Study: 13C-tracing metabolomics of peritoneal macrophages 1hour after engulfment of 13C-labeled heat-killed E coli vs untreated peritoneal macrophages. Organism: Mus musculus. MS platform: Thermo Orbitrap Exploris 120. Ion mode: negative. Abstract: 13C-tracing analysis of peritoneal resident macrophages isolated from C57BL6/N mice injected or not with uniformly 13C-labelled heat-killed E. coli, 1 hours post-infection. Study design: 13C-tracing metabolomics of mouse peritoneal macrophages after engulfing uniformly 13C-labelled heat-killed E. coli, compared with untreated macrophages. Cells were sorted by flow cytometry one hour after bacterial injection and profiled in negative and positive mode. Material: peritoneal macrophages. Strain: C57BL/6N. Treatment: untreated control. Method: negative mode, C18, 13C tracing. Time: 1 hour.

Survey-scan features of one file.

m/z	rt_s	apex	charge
699.497	160	2.7e5	-
279.127	160	1.0e5	-
759.519	160	7.7e5	-
327.180	160	6.5e5	-
85.949	160	5.6e5	-
673.482	160	4.7e5	1
779.553	160	4.5e5	1
367.270	160	2.8e5	-
647.466	160	2.7e5	-
737.536	160	2.4e5	-
86.060	160	2.3e5	-
98.618	160	2.0e5	-
221.389	160	1.5e5	-
283.137	160	1.1e5	-
762.508	160	1.0e6	1
207.012	160	5.2e5	-
309.153	160	1.9e5	-
337.205	160	1.7e5	-
525.201	160	1.6e5	-
741.508	161	3.6e5	-
309.205	161	2.1e5	-
703.599	161	2.0e5	-
183.012	161	1.7e5	-
295.138	161	1.6e5	-
78.919	161	9.3e5	-
129.019	161	6.8e5	-
299.259	161	5.5e5	1
323.190	161	4.2e5	-
734.534	161	2.6e5	1
788.524	161	2.4e5	-
807.518	161	2.0e5	-
160.038	161	1.7e5	-
261.985	161	1.4e5	-
529.466	161	1.3e5	-
160.070	161	1.2e5	-
793.558	161	1.0e5	-
138.971	161	9.5e4	-
298.156	161	9.4e5	-
633.529	161	7.9e5	1
293.179	161	6.1e5	-
241.072	161	3.9e5	-
249.078	161	2.2e5	-
417.212	161	2.0e5	-
173.118	161	1.5e5	-
512.290	161	1.2e5	-
723.497	161	1.2e5	-
65.014	161	1.0e5	-
758.579	161	6.2e5	1
845.555	161	2.3e5	1
341.206	161	2.2e5	-
443.260	161	1.5e5	-
285.134	161	1.4e5	-
114.020	161	1.4e5	-
513.366	161	1.2e5	-
805.616	161	1.0e5	-
283.119	161	9.5e4	-
393.313	162	1.8e5	-
761.558	162	1.5e5	-
764.545	162	1.5e5	-
501.362	162	1.5e5	-
397.333	162	1.4e5	-
353.138	162	8.5e4	-
389.286	162	3.5e5	-
789.508	162	1.7e5	-
378.294	162	9.6e4	-
389.254	162	9.4e4	-
736.530	162	3.1e5	-
325.166	162	1.7e5	-
793.536	162	1.5e5	-
369.266	162	1.1e5	-
545.388	162	9.0e4	-
758.534	162	2.3e5	-
185.075	162	1.8e5	-
467.374	162	1.5e5	-
341.270	162	1.4e5	-
215.165	162	1.1e5	-
275.114	162	1.0e5	-
299.114	162	8.9e4	-
911.566	163	5.5e5	1
332.174	163	2.6e5	-
659.544	163	2.2e5	-
699.516	163	2.0e5	-
377.299	163	2.0e5	-
660.548	163	1.6e5	-
125.061	163	1.3e5	-
777.564	163	1.2e5	-
255.124	163	1.1e5	-
342.199	163	9.4e4	-
585.529	163	8.0e5	-
745.503	163	6.1e5	-
256.236	163	5.4e5	-
337.185	163	1.6e5	-
767.521	163	1.6e5	-
802.560	163	1.4e5	-
305.216	163	1.1e5	-
72.993	163	1.5e5	-
799.550	164	5.3e5	1
542.301	164	1.2e5	-
509.262	164	1.0e5	-
792.532	164	8.8e4	-
712.493	164	5.3e5	1
771.518	164	3.8e5	-
271.119	164	2.0e5	-
481.302	164	1.7e5	-
289.129	164	1.5e5	-
95.952	164	1.3e5	-
79.957	164	1.2e5	-
840.575	164	1.1e5	-
241.574	164	1.0e5	-
229.145	164	1.6e5	-
301.166	164	1.5e5	-
315.181	164	1.3e5	-
203.092	164	1.2e5	-
299.187	164	1.1e5	-
152.002	164	9.6e4	-
723.498	164	8.7e4	-
297.244	164	7.5e5	1
83.050	164	1.2e5	-
747.566	164	1.2e5	-
337.234	164	1.1e5	-
446.171	164	1.0e5	-
538.387	165	2.3e5	-
702.509	165	1.2e5	-
756.555	165	1.1e5	-
132.900	165	1.3e5	-
770.570	165	9.6e4	-
843.595	165	9.5e4	-
129.056	165	9.6e5	-
180.034	165	7.3e5	-
457.317	165	2.2e5	-
730.539	165	1.8e5	-
227.129	165	1.8e5	-
804.576	165	1.8e5	-
501.435	165	1.1e5	-
469.293	165	1.1e5	-
866.591	165	1.1e5	-
240.081	165	9.9e4	-
863.557	165	2.8e5	-
279.164	165	1.8e5	-
633.459	165	1.7e5	-
746.561	165	1.4e5	-
603.448	165	1.2e5	-
779.573	165	1.2e5	-
211.098	165	1.2e5	-
236.100	165	8.7e4	-
788.525	166	1.4e5	-
431.319	166	1.3e5	-
446.241	166	1.2e5	-
343.212	166	1.0e5	-
487.346	166	1.7e5	-
795.551	166	1.6e5	-
79.957	166	1.4e5	-
475.382	166	1.3e5	-
185.155	166	1.3e5	-
353.306	166	1.2e5	-
192.083	166	1.0e5	-
313.239	166	1.8e5	-
245.067	166	1.2e5	-
303.145	166	1.1e5	-
457.258	166	8.9e4	-
359.171	166	8.8e4	-
390.295	166	1.7e5	-
174.049	166	1.0e5	-
111.045	166	8.9e4	-
738.629	167	1.7e5	-
315.254	167	1.2e5	-
240.077	167	1.1e5	-
486.273	167	1.1e5	-
185.046	167	8.7e4	-
278.188	167	8.5e4	-
299.259	167	8.1e5	1
68.996	167	7.1e5	-
116.931	167	3.3e5	-
375.221	167	1.6e5	-
215.129	167	1.3e5	-
389.347	167	1.2e5	-
187.134	167	1.2e5	-
285.134	167	1.0e5	-
772.529	167	6.9e5	-
349.275	167	2.1e5	-
825.566	167	1.4e5	-
269.103	167	1.3e5	-
115.004	167	1.2e5	-
577.433	167	1.1e5	-
255.124	167	9.9e4	-
753.624	167	9.3e4	-
236.092	167	9.1e4	-
185.028	168	3.0e5	-
221.082	168	2.4e5	-
538.378	168	2.1e5	-
687.578	168	1.3e5	-
137.892	168	1.1e5	-
216.096	168	9.4e4	-
329.249	168	2.9e5	-
367.358	168	2.7e5	-
389.340	168	1.9e5	-
73.029	168	1.3e5	-
183.066	168	1.1e5	-
306.201	168	8.5e4	-
447.351	168	8.3e4	-
